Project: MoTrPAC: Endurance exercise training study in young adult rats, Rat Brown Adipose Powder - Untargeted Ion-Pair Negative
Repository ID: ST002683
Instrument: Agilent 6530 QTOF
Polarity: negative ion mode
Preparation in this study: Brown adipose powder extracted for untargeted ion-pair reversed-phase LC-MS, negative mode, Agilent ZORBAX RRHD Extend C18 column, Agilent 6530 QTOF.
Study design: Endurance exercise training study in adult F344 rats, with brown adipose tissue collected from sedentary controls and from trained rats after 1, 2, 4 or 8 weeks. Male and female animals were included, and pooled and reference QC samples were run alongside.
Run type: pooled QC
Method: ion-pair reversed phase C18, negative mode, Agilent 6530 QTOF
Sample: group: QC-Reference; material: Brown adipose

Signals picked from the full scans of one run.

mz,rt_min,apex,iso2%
589.978,7.70,2.5e3,-
600.951,7.70,2.2e3,-
436.949,7.70,2.1e3,-
375.145,7.70,2.0e3,-
370.934,7.70,1.9e3,-
638.973,7.70,1.7e3,-
582.966,7.70,1.7e3,-
316.979,7.71,7.0e3,-
296.185,7.71,6.9e3,-
469.029,7.71,5.8e3,-
223.021,7.71,4.4e3,-
456.996,7.71,4.3e3,-
662.989,7.71,3.1e3,-
628.992,7.71,3.1e3,-
173.014,7.71,2.7e3,-
103.041,7.71,2.5e3,-
476.964,7.71,2.4e3,-
457.149,7.71,2.3e3,-
188.018,7.71,2.3e3,-
682.951,7.71,2.1e3,-
710.994,7.71,2.1e3,-
128.950,7.71,2.0e3,-
664.965,7.71,1.9e3,-
345.016,7.71,1.8e3,-
377.967,7.71,1.8e3,-
564.972,7.71,1.8e3,-
520.954,7.71,1.7e3,-
522.971,7.73,4.9e3,-
622.974,7.73,3.6e3,-
258.992,7.73,3.4e3,-
99.927,7.73,3.2e3,-
536.176,7.73,2.7e3,-
472.005,7.73,2.3e3,-
185.044,7.73,2.1e3,-
419.955,7.73,2.1e3,-
581.989,7.73,2.0e3,-
127.002,7.73,2.0e3,-
554.149,7.73,1.9e3,-
640.955,7.73,1.9e3,-
593.020,7.73,1.8e3,-
116.973,7.73,1.7e3,-
627.017,7.73,1.6e3,-
483.965,7.75,2.8e3,-
443.942,7.75,2.4e3,-
525.948,7.75,2.3e3,-
388.033,7.75,2.0e3,-
225.995,7.75,2.0e3,-
431.989,7.75,1.9e3,-
428.950,7.75,1.8e3,-
407.019,7.75,1.8e3,-
343.970,7.76,4.3e3,-
319.954,7.76,2.9e3,-
401.957,7.76,2.8e3,-
549.965,7.76,1.8e3,-
507.976,7.78,4.7e3,-
501.959,7.78,3.4e3,-
510.948,7.78,1.9e3,-
485.956,7.78,1.9e3,-
237.952,7.80,3.1e3,-
376.208,7.80,2.1e3,-
583.963,7.80,1.9e3,-
482.982,7.80,1.7e3,-
465.988,7.81,3.3e3,-
428.944,7.83,2.5e3,-
420.998,7.88,4.0e3,-
669.046,7.90,6.6e3,-
492.984,7.90,5.2e3,-
422.954,7.90,4.5e3,-
429.989,7.90,4.4e3,-
405.031,7.90,4.1e3,-
337.045,7.90,3.5e3,-
427.014,7.90,3.2e3,-
503.000,7.90,2.4e3,-
577.961,7.90,2.2e3,-
386.025,7.90,1.8e3,-
1015.066,7.90,1.7e3,-
839.002,7.90,1.7e3,-
754.023,7.91,3.4e3,-
393.118,7.91,2.2e3,-
748.006,7.91,1.9e3,-
993.082,7.91,1.8e3,-
571.945,7.91,1.7e3,-
486.967,7.93,3.5e3,-
504.937,7.93,1.7e3,-
662.940,7.95,2.0e3,-
243.900,7.96,3.5e3,-
161.914,7.98,3.7e3,-
376.119,8.01,2.5e3,-
671.074,8.01,1.9e3,-
432.018,8.03,5.7e3,-
695.087,8.03,3.8e3,-
348.085,8.03,1.9e3,-
384.031,8.03,1.8e3,-
686.086,8.03,1.8e3,-
732.079,8.03,1.7e3,-
710.098,8.05,7.2e3,-
447.029,8.05,4.6e3,-
725.109,8.05,2.9e3,-
410.035,8.06,1.7e3,-
486.877,8.15,2.2e3,-
565.838,8.15,2.0e3,-
240.925,8.21,1.6e3,-
735.793,8.23,1.9e3,-
650.815,8.26,2.2e3,-
222.952,8.30,3.5e3,-
231.944,8.30,2.5e3,-
480.860,8.30,2.1e3,-
571.854,8.30,2.0e3,-
358.198,8.36,3.5e3,-
225.927,8.41,7.4e3,-
401.899,8.46,3.2e3,-
600.988,8.51,4.2e3,-
535.018,8.51,2.4e3,-
450.040,8.53,4.8e3,-
885.056,8.53,4.3e3,-
707.136,8.53,4.0e3,-
1169.122,8.53,3.9e3,15
791.086,8.53,3.2e3,-
360.072,8.53,3.2e3,-
507.019,8.53,2.8e3,-
443.986,8.53,2.5e3,-
532.042,8.53,2.3e3,-
737.082,8.53,2.2e3,-
464.973,8.53,2.0e3,-
78.960,8.53,1.9e3,-
1012.313,8.53,1.7e3,-
1096.288,8.53,1.7e3,-
281.099,8.54,7.4e3,-
794.059,8.54,7.4e3,-
218.103,8.54,7.2e3,-
565.166,8.54,5.9e3,-
1055.199,8.54,5.0e3,-
303.081,8.54,4.8e3,-
1078.132,8.54,4.4e3,21
510.061,8.54,4.3e3,-
444.027,8.54,4.0e3,-
504.046,8.54,3.8e3,-
1163.103,8.54,3.6e3,-
815.025,8.54,3.3e3,-
879.039,8.54,3.2e3,-
730.118,8.54,3.2e3,-
1077.180,8.54,3.1e3,-
526.026,8.54,3.1e3,-
793.045,8.54,2.8e3,-
461.996,8.54,2.4e3,-
813.070,8.54,2.4e3,-
964.015,8.54,2.4e3,-
816.042,8.54,2.2e3,-
529.002,8.54,2.2e3,-
274.023,8.54,2.1e3,-
679.950,8.54,2.0e3,-
1185.085,8.54,1.9e3,-
1096.100,8.54,1.7e3,-
513.035,8.56,5.0e3,-
368.038,8.56,4.4e3,-
970.034,8.56,2.5e3,-
300.106,8.56,2.4e3,-
132.924,8.56,2.2e3,-
509.994,8.58,4.4e3,-
594.973,8.58,2.6e3,-
530.959,8.58,2.5e3,-
130.944,8.59,5.6e3,-
1011.312,8.59,3.3e3,-
161.914,8.61,7.1e3,-
685.966,8.61,2.5e3,-
115.921,8.63,2.9e3,-
668.228,8.64,1.8e3,-
116.929,8.66,3.4e3,-
309.113,8.66,2.7e3,-
230.869,8.66,2.1e3,-
571.854,8.79,2.4e3,-
955.972,8.81,4.2e3,-
143.992,8.81,3.1e3,-
966.001,8.81,2.8e3,-
1062.019,8.81,2.2e3,-
805.987,8.81,2.2e3,-
301.980,8.81,1.9e3,-
565.838,8.86,1.8e3,-
231.944,8.88,2.0e3,-
225.927,8.89,5.7e3,-
650.814,8.93,2.3e3,-
401.899,8.98,2.8e3,-
486.877,8.98,2.6e3,-
243.900,8.98,2.1e3,-
480.859,8.98,2.0e3,-
328.045,8.99,3.9e3,-
280.159,9.01,3.2e3,-
980.187,9.04,3.7e3,-
756.052,9.04,3.2e3,-
677.090,9.04,2.8e3,23
733.051,9.04,2.3e3,-
958.206,9.06,6.2e3,27
671.074,9.06,3.0e3,-
844.360,9.06,2.7e3,-
978.978,9.06,2.2e3,-
667.064,9.08,3.8e3,62
57.977,9.08,2.6e3,-
305.069,9.08,2.3e3,-
802.313,9.08,2.0e3,-
734.068,9.09,5.0e3,-
740.086,9.09,4.8e3,20
773.196,9.09,2.0e3,-
841.029,9.09,1.8e3,-
762.069,9.11,2.8e3,-
661.128,9.11,1.9e3,-
576.106,9.13,4.4e3,13
847.046,9.13,1.8e3,-
117.019,9.18,3.4e3,-
223.979,9.18,2.2e3,-
221.004,9.18,1.7e3,-
257.028,9.18,1.7e3,-
201.997,9.19,1.8e3,-
338.067,9.21,2.0e3,-
536.069,9.23,2.5e3,-
651.115,9.24,4.3e3,-
799.090,9.24,3.9e3,-
862.149,9.24,2.4e3,-
821.071,9.24,2.3e3,-
840.168,9.24,2.3e3,-
736.093,9.24,2.1e3,-
730.076,9.24,1.9e3,-
245.035,9.26,2.1e3,-
401.899,9.29,2.3e3,-
486.877,9.31,2.6e3,-
565.838,9.31,2.1e3,-
571.854,9.33,2.5e3,-
650.815,9.33,2.4e3,-
698.118,9.33,2.4e3,-
222.952,9.33,2.3e3,-
656.833,9.33,2.0e3,-
604.070,9.34,6.7e3,-
756.985,9.36,4.7e3,-
841.965,9.36,3.0e3,-
883.240,9.36,2.8e3,-
750.969,9.36,2.6e3,-
1197.050,9.36,2.1e3,-
926.941,9.36,1.8e3,-
1175.069,9.38,5.7e3,20
650.028,9.38,4.7e3,-
665.990,9.38,4.4e3,-
622.070,9.38,2.7e3,-
669.033,9.38,2.0e3,-
663.017,9.38,1.9e3,-
707.017,9.41,7.1e3,8
710.059,9.41,3.0e3,-
705.999,9.41,2.4e3,-
961.949,9.41,1.8e3,-
882.989,9.43,4.8e3,-
791.995,9.43,3.4e3,-
924.266,9.43,3.2e3,-
704.041,9.43,2.8e3,-
726.028,9.43,2.2e3,-
644.030,9.43,1.8e3,-
967.966,9.44,3.2e3,-
535.037,9.46,5.6e3,-
876.972,9.46,2.6e3,-
1052.945,9.46,2.3e3,-
174.041,9.48,3.1e3,-
259.018,9.48,2.0e3,-
112.986,9.51,2.1e3,-
588.074,9.54,6.0e3,-
486.876,9.56,3.5e3,-
741.810,9.56,2.2e3,-
650.815,9.56,2.2e3,-
826.788,9.56,1.8e3,-
401.899,9.58,3.5e3,-
115.920,9.58,1.8e3,-
336.073,9.59,2.5e3,-
656.832,9.59,2.3e3,-
749.188,9.63,2.6e3,-
820.769,9.63,1.7e3,-
665.026,9.68,4.3e3,-
580.046,9.68,3.5e3,-
750.003,9.68,2.1e3,-
160.044,9.71,5.5e3,-
245.022,9.71,5.2e3,-
242.047,9.71,2.2e3,-
442.016,9.71,1.9e3,-
395.882,9.71,1.9e3,-
402.996,9.74,6.3e3,-
571.854,9.74,3.3e3,-
487.974,9.74,2.5e3,-
509.954,9.74,2.0e3,-
225.927,9.76,4.9e3,-
295.027,9.76,2.2e3,-
375.225,9.76,2.1e3,-
316.922,9.76,1.7e3,-
59.015,9.78,6.2e3,-
137.039,9.78,5.7e3,-
369.277,9.78,5.1e3,-
119.036,9.78,2.6e3,-
827.045,9.79,4.2e3,-
620.020,9.79,3.5e3,-
764.050,9.79,2.6e3,-
840.036,9.81,5.8e3,17
862.017,9.81,2.8e3,-
96.961,9.84,5.1e3,-
424.126,9.86,4.3e3,-
784.068,9.86,2.4e3,-
762.084,9.86,1.8e3,-
686.100,9.88,4.0e3,-
361.130,9.88,1.8e3,-
545.972,9.91,2.8e3,-
523.990,9.91,2.1e3,-
875.034,9.93,6.2e3,-
853.052,9.93,6.1e3,-
448.004,9.93,4.8e3,-
702.938,9.93,2.6e3,-
787.916,9.93,2.2e3,-
532.982,9.94,6.8e3,-
617.959,9.94,3.5e3,-
897.016,9.94,1.9e3,-
526.967,9.94,1.7e3,-
672.179,10.03,2.7e3,-
286.239,10.03,1.7e3,-
662.157,10.08,6.2e3,-
674.083,10.08,2.0e3,-
263.027,10.09,1.7e3,-
493.108,10.11,2.6e3,-
124.984,10.22,4.6e3,-
326.194,10.26,3.6e3,-
443.251,10.37,2.0e3,-
345.135,10.39,6.7e3,-
303.083,10.42,2.7e3,-
325.066,10.44,1.6e3,-
212.002,10.52,2.6e3,-
721.867,10.52,1.8e3,-
466.935,10.52,1.8e3,-
172.991,10.52,1.7e3,-
854.999,10.54,4.2e3,-
877.195,10.54,2.5e3,-
493.098,10.54,1.7e3,-
770.022,10.56,6.0e3,-
883.213,10.56,5.8e3,-
527.045,10.56,4.2e3,48
594.050,10.56,4.1e3,-
509.073,10.56,3.9e3,-
1081.379,10.56,3.9e3,-
509.140,10.56,3.8e3,-
795.262,10.56,3.7e3,-
1166.356,10.56,3.4e3,-
968.191,10.56,3.3e3,25
764.005,10.56,3.2e3,-
1053.169,10.56,2.9e3,-
1047.149,10.56,2.5e3,-
848.982,10.56,2.2e3,-
443.065,10.56,2.2e3,-
962.174,10.56,2.1e3,-
939.979,10.56,2.1e3,-
594.115,10.56,2.0e3,-
792.219,10.56,2.0e3,-
933.963,10.56,1.8e3,-
506.097,10.56,1.8e3,-
512.115,10.57,5.6e3,-
679.029,10.57,4.5e3,-
530.039,10.57,3.5e3,-
650.814,10.61,4.0e3,-
347.149,10.62,5.8e3,-
1051.947,10.62,4.5e3,-
565.837,10.62,4.4e3,-
735.792,10.62,4.4e3,-
820.769,10.62,4.1e3,-
480.859,10.62,2.8e3,-
395.882,10.64,4.5e3,-
868.064,10.64,2.5e3,-
685.985,10.64,2.2e3,-
310.904,10.64,1.9e3,-
601.008,10.66,5.0e3,-
707.967,10.66,3.7e3,-
792.945,10.66,3.3e3,-
622.991,10.66,2.5e3,-
877.924,10.66,2.4e3,-
1047.876,10.66,2.3e3,-
962.898,10.66,2.1e3,-
1075.702,10.67,2.2e3,-
953.040,10.67,2.1e3,-
905.747,10.69,2.1e3,-
1061.065,10.72,2.6e3,-
976.086,10.72,2.4e3,-
991.210,10.72,2.2e3,-
806.132,10.74,4.1e3,-
891.110,10.74,3.8e3,-
869.128,10.74,2.3e3,-
255.233,10.77,1.8e3,-
527.970,10.81,2.0e3,-
505.989,10.82,4.5e3,-
162.983,10.82,1.9e3,-
417.120,10.84,5.0e3,-
480.114,10.84,3.6e3,-
744.085,10.91,3.6e3,-
766.065,10.91,1.8e3,-
497.077,10.94,1.9e3,-
217.003,10.94,1.8e3,-
358.198,11.02,1.7e3,-
143.992,11.09,1.9e3,-
141.017,11.11,2.1e3,-
462.192,11.12,1.7e3,-
187.007,11.19,4.7e3,-
194.989,11.21,5.7e3,-
130.992,11.21,3.4e3,-
